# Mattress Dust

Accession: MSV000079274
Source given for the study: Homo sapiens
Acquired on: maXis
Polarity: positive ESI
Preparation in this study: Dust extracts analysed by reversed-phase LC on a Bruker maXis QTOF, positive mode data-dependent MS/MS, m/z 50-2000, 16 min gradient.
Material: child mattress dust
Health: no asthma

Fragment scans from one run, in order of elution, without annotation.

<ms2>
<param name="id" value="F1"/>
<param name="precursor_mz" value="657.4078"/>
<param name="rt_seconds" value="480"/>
<mass_to_charge>227.2011 228.2084 309.2781 310.2761 437.2377 561.3920 657.4075</mass_to_charge>
<abundance>501 90 302 84 60 57 1000</abundance>
</ms2>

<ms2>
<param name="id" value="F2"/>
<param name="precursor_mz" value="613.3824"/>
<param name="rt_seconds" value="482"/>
<mass_to_charge>111.1162 133.0876 144.0775 227.2006 228.2075 309.2802 310.2848 437.2299 610.3837 613.3821</mass_to_charge>
<abundance>46 78 50 1000 147 307 134 41 62 771</abundance>
</ms2>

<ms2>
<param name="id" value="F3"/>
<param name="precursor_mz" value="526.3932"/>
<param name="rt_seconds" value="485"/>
<mass_to_charge>227.2012 228.2043 309.2783</mass_to_charge>
<abundance>1000 174 80</abundance>
</ms2>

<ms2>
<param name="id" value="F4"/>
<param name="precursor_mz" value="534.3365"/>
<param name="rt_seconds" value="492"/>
<mass_to_charge>133.0882 144.0782 166.0894 177.1103 199.0988 333.1866 532.3787 534.3358</mass_to_charge>
<abundance>90 57 71 75 50 120 53 1000</abundance>
</ms2>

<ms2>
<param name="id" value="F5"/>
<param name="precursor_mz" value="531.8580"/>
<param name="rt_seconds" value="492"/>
<mass_to_charge>133.0862 144.0788 166.0932 177.1126 289.1587 333.1901 377.2125 419.2144</mass_to_charge>
<abundance>1000 573 427 733 321 733 352 421</abundance>
</ms2>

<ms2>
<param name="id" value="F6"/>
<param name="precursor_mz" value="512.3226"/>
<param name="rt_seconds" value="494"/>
<mass_to_charge>133.0873 144.0774 177.1142 333.1873 377.2123 433.2467 509.3220 509.8177 512.3218</mass_to_charge>
<abundance>87 38 44 39 64 39 32 42 1000</abundance>
</ms2>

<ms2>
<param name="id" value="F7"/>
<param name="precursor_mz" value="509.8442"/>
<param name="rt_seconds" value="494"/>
<mass_to_charge>133.0866 144.0777 177.1116 265.1656 289.1611 333.1856 415.1795 421.2174 421.2480 433.1979 507.3273 508.3300</mass_to_charge>
<abundance>104 46 98 51 80 68 40 87 39 40 1000 436</abundance>
</ms2>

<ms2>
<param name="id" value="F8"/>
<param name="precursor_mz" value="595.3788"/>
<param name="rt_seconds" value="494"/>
<mass_to_charge>185.0794 595.3809</mass_to_charge>
<abundance>37 1000</abundance>
</ms2>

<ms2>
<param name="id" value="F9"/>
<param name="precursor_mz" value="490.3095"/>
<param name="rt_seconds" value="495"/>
<mass_to_charge>133.0877 144.0755 177.1125 289.1591 333.1882 377.2108 487.3076 487.7989 488.3036 488.3474 490.3091</mass_to_charge>
<abundance>61 85 83 54 29 40 39 38 49 55 1000</abundance>
</ms2>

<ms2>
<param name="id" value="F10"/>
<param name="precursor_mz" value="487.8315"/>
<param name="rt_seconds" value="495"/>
<mass_to_charge>133.0885 144.0776 177.1132 221.1365 331.1694 333.1855 363.1871 377.2097</mass_to_charge>
<abundance>725 348 820 411 361 1000 301 490</abundance>
</ms2>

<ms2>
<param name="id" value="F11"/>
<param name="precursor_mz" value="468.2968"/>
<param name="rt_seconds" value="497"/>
<mass_to_charge>133.0876 144.0756 177.1107 289.1677 333.1898 465.3021 465.7887 466.2989 468.2954</mass_to_charge>
<abundance>65 75 76 44 54 49 40 50 1000</abundance>
</ms2>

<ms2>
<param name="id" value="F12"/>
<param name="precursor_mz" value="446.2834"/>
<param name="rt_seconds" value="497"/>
<mass_to_charge>133.0863 144.0794 177.1135 333.1862 377.2173 421.7612 437.2301 443.2772 443.3263 443.7828 444.3369 446.2825</mass_to_charge>
<abundance>68 106 62 53 51 45 60 60 76 77 49 1000</abundance>
</ms2>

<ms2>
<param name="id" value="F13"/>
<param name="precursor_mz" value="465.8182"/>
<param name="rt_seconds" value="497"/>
<mass_to_charge>133.0883 144.0766 177.1147 199.0911 277.0941 333.1916 337.1590 377.2022 463.3000 464.3049</mass_to_charge>
<abundance>73 58 41 46 31 49 45 44 1000 512</abundance>
</ms2>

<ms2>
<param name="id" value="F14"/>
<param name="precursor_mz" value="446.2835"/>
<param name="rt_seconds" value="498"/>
<mass_to_charge>177.1115 333.1838 377.2145 437.2410 443.3356 443.7825 444.3362 446.2827</mass_to_charge>
<abundance>82 108 119 80 331 94 184 1000</abundance>
</ms2>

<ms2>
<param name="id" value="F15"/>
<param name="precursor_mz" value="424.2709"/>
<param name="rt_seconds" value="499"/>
<mass_to_charge>133.0881 233.0644 339.2180 383.1845 385.1824 421.2586 421.7617 424.2707</mass_to_charge>
<abundance>86 78 97 143 114 231 172 1000</abundance>
</ms2>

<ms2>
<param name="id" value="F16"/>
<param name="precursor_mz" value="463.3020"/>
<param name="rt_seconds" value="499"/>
<mass_to_charge>199.0908 463.3010</mass_to_charge>
<abundance>56 1000</abundance>
</ms2>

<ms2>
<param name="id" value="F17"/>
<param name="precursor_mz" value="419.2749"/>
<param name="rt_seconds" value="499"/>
<mass_to_charge>133.0948 177.1140 259.0887 293.1379 297.2134 315.2196 339.2191 419.2758</mass_to_charge>
<abundance>57 62 55 62 83 105 58 1000</abundance>
</ms2>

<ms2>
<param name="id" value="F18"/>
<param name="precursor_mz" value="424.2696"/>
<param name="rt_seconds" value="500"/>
<mass_to_charge>142.9395 324.3253 325.3290 421.7602 424.2677</mass_to_charge>
<abundance>45 1000 41 59 98</abundance>
</ms2>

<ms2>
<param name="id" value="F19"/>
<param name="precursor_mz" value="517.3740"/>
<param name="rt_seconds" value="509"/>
<mass_to_charge>517.3740</mass_to_charge>
<abundance>1000</abundance>
</ms2>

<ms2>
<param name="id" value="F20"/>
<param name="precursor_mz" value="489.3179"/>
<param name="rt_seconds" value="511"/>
<mass_to_charge>401.2610 429.3124 430.3069 487.3569 489.3177</mass_to_charge>
<abundance>53 87 54 1000 762</abundance>
</ms2>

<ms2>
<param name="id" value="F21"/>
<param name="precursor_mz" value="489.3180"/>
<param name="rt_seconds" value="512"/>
<mass_to_charge>401.2616 429.3142 445.2773 487.3564 489.3198</mass_to_charge>
<abundance>46 47 70 1000 256</abundance>
</ms2>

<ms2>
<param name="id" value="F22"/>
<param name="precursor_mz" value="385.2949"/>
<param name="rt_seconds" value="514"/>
<mass_to_charge>297.2789 298.2819 385.2936</mass_to_charge>
<abundance>129 30 1000</abundance>
</ms2>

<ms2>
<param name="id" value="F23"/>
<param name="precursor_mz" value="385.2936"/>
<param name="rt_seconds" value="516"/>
<mass_to_charge>297.2794 298.2826 385.2933</mass_to_charge>
<abundance>391 74 1000</abundance>
</ms2>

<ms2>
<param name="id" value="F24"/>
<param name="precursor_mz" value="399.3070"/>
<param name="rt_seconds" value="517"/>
<mass_to_charge>283.2684 309.2798 310.2816 399.3082</mass_to_charge>
<abundance>48 515 178 1000</abundance>
</ms2>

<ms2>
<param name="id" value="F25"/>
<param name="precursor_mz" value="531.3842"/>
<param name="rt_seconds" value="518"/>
<mass_to_charge>531.3846 531.8106</mass_to_charge>
<abundance>1000 21</abundance>
</ms2>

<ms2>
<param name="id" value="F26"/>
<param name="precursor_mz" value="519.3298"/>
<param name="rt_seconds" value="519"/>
<mass_to_charge>133.0908 166.0942 177.1128 188.1041 377.2078 516.8163 517.3683 519.3304</mass_to_charge>
<abundance>83 62 71 53 71 71 1000 616</abundance>
</ms2>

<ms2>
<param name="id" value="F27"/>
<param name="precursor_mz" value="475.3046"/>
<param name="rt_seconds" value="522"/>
<mass_to_charge>133.0880 166.0862 177.1122 311.2952 472.2396 472.8061 473.2434 473.3445 475.3052</mass_to_charge>
<abundance>104 62 149 62 137 62 74 1000 933</abundance>
</ms2>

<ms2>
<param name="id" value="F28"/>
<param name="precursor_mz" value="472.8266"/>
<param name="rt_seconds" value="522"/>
<mass_to_charge>133.0878 142.9405 177.1131 391.2797 471.2358</mass_to_charge>
<abundance>40 207 60 45 1000</abundance>
</ms2>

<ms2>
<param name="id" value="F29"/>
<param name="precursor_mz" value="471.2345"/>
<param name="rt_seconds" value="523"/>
<mass_to_charge>133.0875 142.9401 166.0908 289.1602 391.2755 392.2810 471.2355</mass_to_charge>
<abundance>41 217 72 38 43 45 1000</abundance>
</ms2>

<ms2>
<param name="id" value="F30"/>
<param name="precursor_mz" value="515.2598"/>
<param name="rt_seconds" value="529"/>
<mass_to_charge>142.9378 199.1352 283.2600 391.2803 395.3109 396.3173 435.3026 515.2601</mass_to_charge>
<abundance>110 76 53 56 80 61 54 1000</abundance>
</ms2>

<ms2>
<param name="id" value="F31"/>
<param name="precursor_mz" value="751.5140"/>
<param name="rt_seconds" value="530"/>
<mass_to_charge>664.4521 751.5137</mass_to_charge>
<abundance>51 1000</abundance>
</ms2>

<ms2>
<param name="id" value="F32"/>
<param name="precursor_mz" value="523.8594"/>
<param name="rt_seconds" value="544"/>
<mass_to_charge>133.0865 144.0767 166.0902 177.1150 199.1306 283.2602 284.2624 327.1971 333.1889 377.2073 378.2139</mass_to_charge>
<abundance>1000 267 493 444 762 341 272 321 505 358 331</abundance>
</ms2>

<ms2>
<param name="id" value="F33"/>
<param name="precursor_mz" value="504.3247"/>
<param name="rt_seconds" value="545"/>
<mass_to_charge>133.0869 144.0770 177.1148 333.1899 375.2041 377.2091 481.2661 504.3251</mass_to_charge>
<abundance>57 131 81 73 46 77 54 1000</abundance>
</ms2>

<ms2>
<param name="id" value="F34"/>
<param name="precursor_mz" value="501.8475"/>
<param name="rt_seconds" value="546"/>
<mass_to_charge>133.0870 144.0772 166.0870 177.1118 289.1615 333.1856 377.2156 413.2883 481.2466</mass_to_charge>
<abundance>539 652 335 1000 532 646 619 348 332</abundance>
</ms2>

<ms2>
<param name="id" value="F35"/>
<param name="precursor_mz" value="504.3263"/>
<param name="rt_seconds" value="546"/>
<mass_to_charge>133.0870 144.0765 166.0896 177.1093 289.1599 333.1865 501.3699 504.3250</mass_to_charge>
<abundance>47 82 49 49 50 90 70 1000</abundance>
</ms2>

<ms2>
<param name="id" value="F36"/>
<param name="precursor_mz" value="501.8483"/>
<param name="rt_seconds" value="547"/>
<mass_to_charge>102.0707 133.0861 144.0774 177.1146 188.0978 289.1610 331.1761 333.1894</mass_to_charge>
<abundance>550 988 506 1000 651 454 421 634</abundance>
</ms2>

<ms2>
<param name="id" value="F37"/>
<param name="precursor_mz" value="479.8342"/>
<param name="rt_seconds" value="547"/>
<mass_to_charge>133.0870 144.0782 166.0931 177.1135 188.1022 289.1663 333.1859 375.1933 377.2156 413.2809 437.2336</mass_to_charge>
<abundance>606 452 273 1000 370 294 278 180 259 166 198</abundance>
</ms2>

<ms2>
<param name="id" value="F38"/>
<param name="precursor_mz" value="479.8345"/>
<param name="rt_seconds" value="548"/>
<mass_to_charge>117.0919 133.0872 144.0769 177.1128 188.1051 221.1354 289.1643 333.1910 334.1859 377.2140 419.2330 427.3057 457.3097</mass_to_charge>
<abundance>217 1000 730 500 248 295 215 431 254 352 230 205 238</abundance>
</ms2>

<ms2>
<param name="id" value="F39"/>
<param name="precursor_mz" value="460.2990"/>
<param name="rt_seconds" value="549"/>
<mass_to_charge>333.1897 378.2130 460.2990</mass_to_charge>
<abundance>65 61 1000</abundance>
</ms2>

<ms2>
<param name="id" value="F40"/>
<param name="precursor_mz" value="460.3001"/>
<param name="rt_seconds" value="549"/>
<mass_to_charge>133.0865 144.0792 221.1356 333.1830 437.2426 457.2947 457.7891 460.2989</mass_to_charge>
<abundance>41 62 40 81 54 41 55 1000</abundance>
</ms2>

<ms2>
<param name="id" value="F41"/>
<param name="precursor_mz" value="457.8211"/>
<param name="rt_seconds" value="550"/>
<mass_to_charge>133.0900 144.0766 177.1130 233.0710 277.0934 289.1633 331.1754 377.2133</mass_to_charge>
<abundance>955 593 1000 873 511 647 529 774</abundance>
</ms2>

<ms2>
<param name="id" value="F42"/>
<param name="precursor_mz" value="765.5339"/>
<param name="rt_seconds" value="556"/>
<mass_to_charge>765.5314</mass_to_charge>
<abundance>1000</abundance>
</ms2>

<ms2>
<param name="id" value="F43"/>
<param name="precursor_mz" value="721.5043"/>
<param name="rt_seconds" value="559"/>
<mass_to_charge>721.5040</mass_to_charge>
<abundance>1000</abundance>
</ms2>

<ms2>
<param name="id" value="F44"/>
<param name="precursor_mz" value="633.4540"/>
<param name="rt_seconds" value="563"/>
<mass_to_charge>283.2642 633.4530</mass_to_charge>
<abundance>12 1000</abundance>
</ms2>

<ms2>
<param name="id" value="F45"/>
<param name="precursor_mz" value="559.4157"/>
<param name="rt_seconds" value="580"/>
<mass_to_charge>559.4143</mass_to_charge>
<abundance>1000</abundance>
</ms2>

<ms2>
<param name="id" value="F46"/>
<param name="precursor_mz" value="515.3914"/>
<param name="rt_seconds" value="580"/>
<mass_to_charge>515.3898</mass_to_charge>
<abundance>1000</abundance>
</ms2>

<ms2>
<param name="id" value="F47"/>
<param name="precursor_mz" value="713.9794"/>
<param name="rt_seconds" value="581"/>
<mass_to_charge>102.0669 133.0886 144.0755 166.0892 177.1130 178.1209 188.1011 210.1202 232.1271 333.1908 366.2618 377.2155 455.3457 683.4097</mass_to_charge>
<abundance>302 1000 503 398 958 255 276 295 354 497 450 368 349 312</abundance>
</ms2>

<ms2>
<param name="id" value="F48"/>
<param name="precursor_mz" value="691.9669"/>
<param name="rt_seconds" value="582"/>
<mass_to_charge>133.0873 144.0782 166.0907 177.1125 188.1024 210.1154 221.1400 232.1323 333.1867 377.2148</mass_to_charge>
<abundance>1000 898 851 564 315 301 414 356 694 384</abundance>
</ms2>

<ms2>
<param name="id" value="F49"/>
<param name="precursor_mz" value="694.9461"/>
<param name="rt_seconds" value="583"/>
<mass_to_charge>144.0777 177.1136 188.1026 421.2380 691.4935 692.5017 694.9435</mass_to_charge>
<abundance>214 73 68 76 103 138 1000</abundance>
</ms2>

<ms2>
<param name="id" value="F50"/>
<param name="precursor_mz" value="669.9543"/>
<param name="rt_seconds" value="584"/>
<mass_to_charge>102.0701 133.0868 144.0774 166.0922 177.1117 188.1033 210.1114 232.1313 333.1852 377.2134 413.2813</mass_to_charge>
<abundance>300 1000 337 442 832 268 250 243 454 428 258</abundance>
</ms2>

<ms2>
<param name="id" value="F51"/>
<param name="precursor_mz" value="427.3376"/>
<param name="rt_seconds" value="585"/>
<mass_to_charge>339.3208 340.3356 427.3380</mass_to_charge>
<abundance>363 56 1000</abundance>
</ms2>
